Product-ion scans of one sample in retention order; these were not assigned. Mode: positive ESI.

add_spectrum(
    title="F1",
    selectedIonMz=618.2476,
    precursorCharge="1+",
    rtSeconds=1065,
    masses=[225.9093,288.9241,305.9837,346.0532,477.5579,478.3416,479.3439,500.1795,516.4387,541.2382,555.4719,558.3040,559.3794,560.4794,573.3246,574.3792,575.0146,600.1766,601.2977],
    heights=[41,3,10,3,5,36,2,3,3,3,2,3,5,3,8,100,4,31,12]
)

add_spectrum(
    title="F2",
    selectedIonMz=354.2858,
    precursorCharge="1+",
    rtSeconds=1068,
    masses=[103.0156,175.0439,266.9991,309.1917,319.2989,336.2284,337.1768],
    heights=[100,73,3,6,2,9,34]
)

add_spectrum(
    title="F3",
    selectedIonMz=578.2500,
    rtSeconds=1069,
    masses=[268.0301,321.9661,324.1507,437.4577,488.2348,501.2563,504.5469,505.3770,517.4990,518.4141,520.4396,532.4332,533.3865,560.2307,561.3032,570.0084],
    heights=[4,56,3,2,9,5,3,2,3,14,5,3,4,100,9,10]
)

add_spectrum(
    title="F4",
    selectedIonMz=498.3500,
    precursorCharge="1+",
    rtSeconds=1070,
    masses=[104.1072,105.1105,106.1112,184.0735,185.0771,186.0780,315.2802,480.3356,498.3460],
    heights=[49,16,3,100,41,31,3,11,23]
)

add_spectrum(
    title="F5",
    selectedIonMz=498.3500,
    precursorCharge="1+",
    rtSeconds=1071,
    masses=[104.0732,105.1377,183.9976,184.9911,186.0023,478.3637,479.3871,480.3298,481.2537],
    heights=[6,3,21,9,6,4,24,100,3]
)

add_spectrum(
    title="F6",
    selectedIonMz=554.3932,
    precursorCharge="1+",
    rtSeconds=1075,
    masses=[255.2160,284.0419,298.0382,306.3234,309.2997,327.2678,413.3911,449.3397,452.3570,473.3838,491.4406,493.2535,494.2846,495.4671,496.4040,497.4345,498.2605,507.4395,508.5979,509.3850,511.3273,524.0966,536.3000,537.5060],
    heights=[2,5,3,2,2,12,11,3,5,5,13,2,4,8,100,3,3,3,3,35,3,4,19,20]
)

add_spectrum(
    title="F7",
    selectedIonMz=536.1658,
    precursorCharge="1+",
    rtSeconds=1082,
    masses=[147.0658,149.0451,167.0556,184.0734,221.0845,223.0636,225.0430,239.0951,281.0516,283.0305,299.0623,326.9660,341.0185,344.9767,359.0290,415.0372],
    heights=[4,62,12,2,13,12,4,6,77,2,100,6,11,22,17,46]
)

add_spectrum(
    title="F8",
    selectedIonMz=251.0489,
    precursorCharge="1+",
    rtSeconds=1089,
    masses=[113.0545,117.0569,121.0856,123.0550,127.0945,131.0123,135.1579,149.1724,151.0946,153.0854,167.1157,169.1619,175.0742,177.1475,187.0889,189.1050,191.0965,193.1686,194.0402,195.1384,205.1779,209.1231,215.0820,219.0701,221.0809,223.2692,233.0935,234.1128],
    heights=[9,14,5,10,4,5,6,6,7,4,7,3,33,4,4,4,14,14,5,10,8,10,45,4,4,7,100,12]
)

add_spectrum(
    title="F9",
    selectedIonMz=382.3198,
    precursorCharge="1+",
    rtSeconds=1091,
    masses=[91.9038,103.0756,196.9637,278.1689,331.0716],
    heights=[6,100,5,5,6]
)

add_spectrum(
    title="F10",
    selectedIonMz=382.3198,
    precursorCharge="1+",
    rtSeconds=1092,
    masses=[103.0550,139.0539,157.0777,175.0971,220.2696,222.2626,251.2586,252.1536,265.1039,269.2112,279.2637,284.3401,295.1985,302.2303,304.2639,319.2314,321.6635,322.3752,323.2793,324.2574,327.3204,334.1265,336.7025,337.4120,346.1894,347.3088,364.2542,365.3457],
    heights=[100,3,2,53,3,3,3,4,2,3,3,6,3,3,3,6,3,8,4,8,3,2,3,29,4,6,51,22]
)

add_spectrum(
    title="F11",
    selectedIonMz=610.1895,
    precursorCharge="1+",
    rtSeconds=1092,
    masses=[149.0450,167.0556,184.0733,221.0845,225.0431,239.0950,266.9989,281.0515,285.0099,299.0621,344.9774,355.0702,400.9854,415.0366,418.9959],
    heights=[16,3,10,25,2,12,4,13,29,18,5,100,12,8,6]
)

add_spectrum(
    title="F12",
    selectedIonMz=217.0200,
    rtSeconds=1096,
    masses=[89.0926,95.0140,111.0403,114.0789,115.0917,117.0307,121.1294,130.0094,135.1512,139.1225,145.1774,146.0572,155.0600,156.9823,157.9642,159.0510,161.0000,170.2124,172.0961,173.1036,174.9968,175.8902,176.7932,181.0812,186.0105,188.8826,199.1325,200.0645],
    heights=[4,2,5,2,4,7,3,4,3,3,3,3,32,74,16,6,2,2,2,57,16,100,3,2,9,5,56,9]
)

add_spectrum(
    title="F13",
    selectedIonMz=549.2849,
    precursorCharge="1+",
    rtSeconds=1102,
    masses=[195.0422,209.0715,238.2986,240.1894,364.3619,405.2353,419.3388,435.2203,451.3454,461.1569,471.4226,473.3170,474.4004,486.3494,487.5191,489.2552,491.1952,493.3316,503.2504,504.3012,505.2829,506.8427,512.8062,514.2404,530.3661,531.3458,532.2358,540.6058],
    heights=[12,9,5,6,8,7,8,16,8,15,7,6,6,12,5,38,39,33,9,42,6,9,8,5,6,100,11,14]
)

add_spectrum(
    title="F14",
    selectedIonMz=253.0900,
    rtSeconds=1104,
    masses=[109.1380,119.0340,135.1147,141.1264,147.0971,153.1305,155.0458,165.1321,169.0241,171.1407,175.0475,183.1461,193.0713,195.0785,197.0546,207.1862,210.9788,217.2046,225.0886,235.1161,236.1218],
    heights=[4,2,3,5,4,4,2,2,5,3,4,4,5,15,6,8,33,15,3,100,5]
)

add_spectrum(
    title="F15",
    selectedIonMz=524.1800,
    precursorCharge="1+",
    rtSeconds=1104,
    masses=[104.1072,105.1106,106.0499,125.0001,184.0734,185.0771,186.0777,273.1806,274.1843,339.2898,479.1654,505.3487],
    heights=[25,5,3,2,100,21,4,14,2,3,10,4]
)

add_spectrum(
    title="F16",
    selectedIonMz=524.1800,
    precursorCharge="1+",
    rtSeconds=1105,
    masses=[183.9927,185.1068,186.0642,273.1398,274.1371,296.0136,339.3388,405.7098,419.2910,429.0825,443.4338,446.9740,450.3828,461.0726,462.1668,463.2531,464.2515,465.2374,466.1410,479.1945,480.1451,481.2916,505.3366,506.3184,507.3467],
    heights=[55,14,2,14,4,3,17,3,3,16,4,15,4,51,3,5,5,3,2,50,2,3,100,93,11]
)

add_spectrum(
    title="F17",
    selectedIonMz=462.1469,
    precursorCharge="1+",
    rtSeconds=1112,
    masses=[100.0746,123.1547,308.2749,341.1719,381.3051,399.3594,402.3494,416.3990,417.2327,444.5260,445.1750],
    heights=[5,2,3,2,4,14,3,3,11,36,100]
)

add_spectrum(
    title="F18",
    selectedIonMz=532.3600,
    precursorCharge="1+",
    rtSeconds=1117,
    masses=[100.1122,319.1094,375.1725,389.3050,390.3112,391.3132,431.2352,487.2977],
    heights=[4,4,100,2,2,12,79,27]
)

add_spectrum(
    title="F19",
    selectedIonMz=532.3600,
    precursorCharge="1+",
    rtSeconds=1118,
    masses=[389.3851,390.4171,391.2618,431.1618,469.2251,487.2543,514.3475,515.3774],
    heights=[3,3,14,23,2,100,2,4]
)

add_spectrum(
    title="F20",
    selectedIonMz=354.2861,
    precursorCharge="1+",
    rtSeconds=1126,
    masses=[103.0480,175.0473,175.8434,267.1169,309.2957,336.4059,337.2497],
    heights=[100,66,3,6,6,14,35]
)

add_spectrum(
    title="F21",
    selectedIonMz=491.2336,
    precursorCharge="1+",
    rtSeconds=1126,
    masses=[99.0442,100.1129,101.1158,123.1188,128.9164,141.9479,165.0316,179.9392,183.9875,215.0804,231.1461,256.9778,270.9833,271.1461,378.6681,379.1074,379.1651,394.7561,435.1699,491.2306],
    heights=[4,7,6,5,4,4,7,5,4,6,5,4,5,40,4,8,9,5,100,48]
)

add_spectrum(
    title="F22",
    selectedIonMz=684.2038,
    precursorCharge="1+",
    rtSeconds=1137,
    masses=[100.1126,104.1071,146.9821,147.0656,149.0450,167.0560,184.0734,207.0329,209.0104,221.0845,223.0633,225.0430,239.0956,266.9972,281.0511,285.0099,299.0622,324.9862,339.2914,341.0181,342.9993,355.0701,359.0290,400.9846,418.9977,460.0982,485.2640,569.4025],
    heights=[3,34,11,5,49,17,4,5,4,48,5,46,18,8,14,42,19,9,6,62,9,28,100,16,10,3,61,4]
)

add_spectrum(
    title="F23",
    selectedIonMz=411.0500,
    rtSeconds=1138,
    masses=[217.0181,327.0787,350.3062,351.3098,369.1259,411.0469],
    heights=[100,7,3,3,5,4]
)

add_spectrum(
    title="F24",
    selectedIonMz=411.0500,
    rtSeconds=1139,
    masses=[217.0203,350.3935,351.3637,369.1191,393.3806,394.3066],
    heights=[100,4,11,5,13,2]
)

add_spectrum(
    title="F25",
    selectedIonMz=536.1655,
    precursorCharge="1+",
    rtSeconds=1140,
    masses=[100.1122,104.1072,147.0662,149.0451,167.0556,184.0736,221.0845,223.0637,225.0433,239.0951,281.0517,299.0623,326.9671,341.0184,344.9770,355.0691,359.0290,415.0374],
    heights=[2,4,3,58,13,6,12,10,3,5,80,100,6,9,22,3,16,46]
)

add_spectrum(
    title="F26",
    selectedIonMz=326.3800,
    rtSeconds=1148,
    masses=[124.1146,174.9600,183.1575,239.3036,250.9923,252.0643,254.3190,263.2439,265.3232,266.2573,267.1703,268.2775,269.1271,270.2414,281.1870,282.2211,284.3252,285.1505,286.1582,291.2685,308.2920,309.1927,310.1210],
    heights=[3,10,10,5,100,3,2,4,2,7,44,7,3,4,19,3,19,46,4,5,44,24,4]
)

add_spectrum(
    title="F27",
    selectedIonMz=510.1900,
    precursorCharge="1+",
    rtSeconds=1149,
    masses=[148.9567,150.0471,151.0670,167.0198,168.9915,223.0190,224.0222,225.0071,297.0286,298.0467,299.1231,371.0768,372.0872,373.0956,446.2041,447.1206,463.2390,464.3585,465.1393],
    heights=[5,3,2,4,2,6,3,7,5,3,12,8,6,32,4,70,3,21,100]
)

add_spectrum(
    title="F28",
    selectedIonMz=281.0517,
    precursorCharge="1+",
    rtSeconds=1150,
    masses=[97.0690,121.0679,123.0353,128.0879,137.1608,151.1098,165.0558,167.1870,179.1378,182.1020,183.1273,193.2289,197.1651,207.1475,210.2247,211.1503,219.1981,221.2137,223.0052,235.2337,237.2496,239.0439,246.2643,249.0912,262.1187,263.2076,264.2725,265.0727],
    heights=[4,3,5,4,5,4,3,3,4,3,3,7,5,8,3,4,4,7,8,8,3,4,14,3,5,100,24,9]
)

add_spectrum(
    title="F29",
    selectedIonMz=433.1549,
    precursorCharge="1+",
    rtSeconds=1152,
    masses=[159.0968,215.0844,223.0393,244.9997,271.1686,279.1180,320.9813,322.9419,335.1544,336.1366,343.0258,344.1165,345.1534,377.1182,415.3229],
    heights=[3,10,7,9,12,26,39,7,94,3,3,3,4,100,5]
)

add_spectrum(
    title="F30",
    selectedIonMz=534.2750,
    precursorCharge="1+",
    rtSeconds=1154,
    masses=[433.1062,433.7267,478.2041,489.0859],
    heights=[100,4,20,13]
)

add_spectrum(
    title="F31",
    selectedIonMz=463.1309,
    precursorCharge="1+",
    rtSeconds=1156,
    masses=[99.0862,113.0346,123.1329,171.0596,224.0186,261.0942,307.1927,318.1479,341.1060,346.1483,349.1424,363.0065,364.3806,366.3326,372.1180,372.9243,383.2162,386.4244,401.3263,403.1972,404.1250,405.8860,408.3794,419.2242,445.3391,446.3288,447.1421,455.8755],
    heights=[5,28,9,49,6,5,23,4,4,4,5,4,4,4,13,4,4,5,20,6,4,6,5,71,15,96,100,7]
)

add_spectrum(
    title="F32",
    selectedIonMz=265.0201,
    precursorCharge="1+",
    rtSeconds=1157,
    masses=[93.0938,100.1219,121.0250,139.1851,145.8857,149.0802,155.0616,159.1051,161.0216,163.1618,164.1885,165.1175,167.1035,171.1023,177.1083,179.1883,181.1987,191.2176,193.1791,205.1457,206.1989,207.0772,209.1089,219.2121,223.1423,237.2425,246.1948,247.1946],
    heights=[3,4,2,7,6,9,4,10,4,18,11,15,7,4,7,6,4,12,5,26,4,20,6,7,18,5,16,100]
)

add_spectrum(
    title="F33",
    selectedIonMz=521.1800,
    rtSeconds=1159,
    masses=[184.0672,215.1736,280.9792,296.9997,298.9860,444.9592,457.1721,458.1626,459.3120,460.5287,461.3405,465.2827,470.9590,473.0309,475.0428,476.3889,477.2250,485.7117,486.9763,488.2868,489.2377,502.4364,503.4910,504.4424,505.1212,506.0019,511.5401,513.0786],
    heights=[15,8,19,11,24,15,15,10,9,8,14,22,15,13,17,43,8,24,30,17,32,60,100,40,33,15,7,71]
)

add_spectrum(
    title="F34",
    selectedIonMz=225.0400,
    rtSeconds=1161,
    masses=[177.0132,192.9745,197.0975,207.0274,209.0289,210.7715,211.0081,216.9826,223.0026],
    heights=[7,10,9,10,100,8,64,9,7]
)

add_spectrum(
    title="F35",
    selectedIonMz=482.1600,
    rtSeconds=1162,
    masses=[283.1317,339.2880,340.3211,341.2549,377.2033,379.4279,401.7686,406.1193,419.3385,437.3337,464.2794,465.3516],
    heights=[6,6,3,23,2,3,3,3,10,16,100,65]
)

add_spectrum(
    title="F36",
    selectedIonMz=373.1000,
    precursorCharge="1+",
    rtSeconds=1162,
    masses=[149.0456,151.0419,266.9984,268.0012,268.9960,270.9758,281.0533,283.0488,285.0099,286.0102,287.0069,301.0591,341.0383,357.0682],
    heights=[5,3,3,2,14,6,3,6,27,16,100,11,3,14]
)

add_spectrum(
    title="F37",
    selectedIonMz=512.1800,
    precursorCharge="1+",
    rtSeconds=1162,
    masses=[148.9361,150.9733,166.9804,167.9379,168.9531,224.0546,224.9707,227.0960,297.0746,299.0399,300.0430,301.1469,373.1211,374.0563,375.0925,447.1773,448.1277,449.1119,455.0953,456.1836,466.2952,467.1063,495.3701],
    heights=[4,4,4,2,6,2,10,4,2,9,4,7,11,10,21,2,8,84,3,3,32,100,3]
)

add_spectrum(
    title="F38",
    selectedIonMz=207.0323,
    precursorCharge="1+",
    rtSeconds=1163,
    masses=[125.0713,158.8633,191.0009,192.9793,194.9771,201.1531,207.0325],
    heights=[11,1,2,4,1,1,100]
)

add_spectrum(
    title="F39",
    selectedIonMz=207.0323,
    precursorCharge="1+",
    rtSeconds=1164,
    masses=[95.0510,109.0440,113.0903,117.0573,119.0297,121.1012,125.0263,131.1235,146.1459,147.1097,149.1815,151.1350,165.1374,165.9538,180.1471,188.1297,189.2035,190.1530,192.9501,193.9422,197.0186,203.0690,204.0614],
    heights=[4,7,5,6,10,11,8,17,17,17,7,32,10,15,5,8,77,22,100,16,11,10,47]
)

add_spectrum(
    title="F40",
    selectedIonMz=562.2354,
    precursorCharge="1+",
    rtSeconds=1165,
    masses=[137.0912,149.0309,221.8802,223.0632,296.8057,351.2085,390.2413,421.2408,433.1177,445.1844,450.2290,458.3504,463.1675,477.3416,479.1923,483.2418,499.3732,502.0637,502.7071,503.3548,504.3019,506.4134,517.2005,518.3252,523.2763,527.2625,544.3906,545.3860],
    heights=[10,11,9,11,30,10,19,22,52,39,12,11,74,11,10,13,41,84,15,20,27,12,62,13,9,14,100,15]
)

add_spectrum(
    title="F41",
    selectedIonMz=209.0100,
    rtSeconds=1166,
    masses=[112.1403,114.0967,116.9953,135.1166,151.1113,191.1098,191.1433,192.9810],
    heights=[45,43,36,56,45,42,48,100]
)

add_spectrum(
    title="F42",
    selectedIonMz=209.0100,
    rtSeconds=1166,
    masses=[99.0212,107.0040,135.1240,137.1015,139.1392,153.0776,167.0917,168.1020,179.1555,180.1953,191.1262,192.9911],
    heights=[3,2,5,6,4,2,9,7,3,3,46,100]
)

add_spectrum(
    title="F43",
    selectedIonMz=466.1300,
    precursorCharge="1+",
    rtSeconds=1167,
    masses=[113.0584,141.0106,163.9405,213.0485,239.1589,258.9856,259.9691,289.1417,307.2325,308.9925,315.2945,367.1794,380.3374,388.3041,393.2544,403.2605,406.0923,408.3166,409.2173,410.1881,421.2431,422.2828,424.2562,425.1562,430.2016,447.3600,448.2630,449.2973],
    heights=[3,2,3,5,11,12,6,4,3,2,2,2,2,4,2,10,3,3,3,4,100,6,2,3,5,4,27,48]
)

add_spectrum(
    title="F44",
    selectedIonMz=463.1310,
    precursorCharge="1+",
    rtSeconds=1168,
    masses=[131.1139,136.0486,167.0388,169.0568,175.0253,177.1127,245.1914,247.2105,256.1731,297.2385,332.2696,340.3365,344.2965,353.2516,359.4099,371.3429,384.3264,401.1944,402.1553,403.3352,404.1719,407.1456,417.4283,422.0734,422.6896,431.8426,445.1234,446.2469],
    heights=[5,3,9,3,4,3,3,3,5,17,4,6,3,4,4,17,3,2,3,5,3,7,6,5,4,3,100,99]
)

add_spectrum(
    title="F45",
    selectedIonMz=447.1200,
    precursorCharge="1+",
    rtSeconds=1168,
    masses=[91.9590,95.0861,149.0449,150.0430,150.0524,151.0418,167.0555,192.9755,207.0258,225.0445,227.0402,287.7204,324.9824,326.9820,333.0685,341.0183,342.0202,343.0162,344.9916,357.0602,359.0283,360.0293,361.0265,365.8670,399.9864,417.4763,427.4730,439.7992],
    heights=[2,3,44,5,3,16,9,3,4,6,7,3,3,7,3,10,11,69,4,4,16,16,100,3,3,2,2,3]
)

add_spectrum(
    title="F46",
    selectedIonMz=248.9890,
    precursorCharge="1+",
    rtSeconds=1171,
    masses=[95.0875,125.1565,139.1076,172.9796,190.9961,203.0178,205.0167,221.0135,223.0274,224.0267,226.0429,229.0039,238.9684,240.9485,248.9889],
    heights=[1,1,1,1,1,1,1,1,15,1,4,1,6,1,100]
)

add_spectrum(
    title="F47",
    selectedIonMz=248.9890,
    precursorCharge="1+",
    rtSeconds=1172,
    masses=[93.0801,113.0741,133.1045,147.0853,165.0291,173.1279,175.1492,176.1458,189.1974,191.1172,192.1719,193.0813,201.1375,203.1504,205.1768,206.2304,207.1427,208.1314,210.0088,213.2115,226.0753,231.2050,232.1144],
    heights=[5,5,4,9,4,22,6,33,33,18,5,35,3,4,11,14,38,81,3,24,6,100,10]
)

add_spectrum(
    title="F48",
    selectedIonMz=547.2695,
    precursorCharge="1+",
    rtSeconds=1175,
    masses=[285.3242,293.1947,312.2308,362.3745,389.2589,393.4358,407.0186,417.1492,433.2405,434.1913,443.3765,451.0476,459.4146,460.6896,462.1524,465.1304,486.4701,487.3531,489.0717,491.2233,502.2481,503.1208,505.3456,511.4221,519.2400,528.4758,529.3705,530.4078],
    heights=[5,15,6,9,7,6,7,7,9,8,8,6,7,8,6,7,12,20,8,23,13,6,9,6,6,29,100,54]
)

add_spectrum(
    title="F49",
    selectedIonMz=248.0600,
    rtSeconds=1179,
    masses=[81.0284,104.1103,110.0027,135.9180,146.1661,160.1605,168.1178,170.9133,176.0740,188.1119,190.1660,202.9481,205.0909,206.9598,216.1608,217.8433,220.0896,224.9779,230.1818,231.1130],
    heights=[3,3,3,3,4,2,2,3,2,3,3,3,10,100,2,5,2,9,14,14]
)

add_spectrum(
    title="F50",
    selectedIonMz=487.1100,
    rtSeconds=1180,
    masses=[217.0990,235.1096,281.0707,359.0296,487.1112],
    heights=[6,17,11,1,100]
)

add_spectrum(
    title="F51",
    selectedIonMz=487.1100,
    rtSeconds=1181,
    masses=[217.0917,235.0593,281.0598,281.8830,315.3215,341.0652,401.4444,409.2776,423.5070,424.4272,427.3198,429.3500,431.2255,441.2552,442.3783,459.2079,469.1437,470.2482],
    heights=[4,56,100,3,2,8,2,3,3,3,3,4,33,10,7,3,11,4]
)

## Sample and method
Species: Mus musculus
MS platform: LTQ Orbitrap Velos
Time: 2 days
Method: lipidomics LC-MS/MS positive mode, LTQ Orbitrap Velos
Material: lung
Treatment: mock infection (PBS)
Project: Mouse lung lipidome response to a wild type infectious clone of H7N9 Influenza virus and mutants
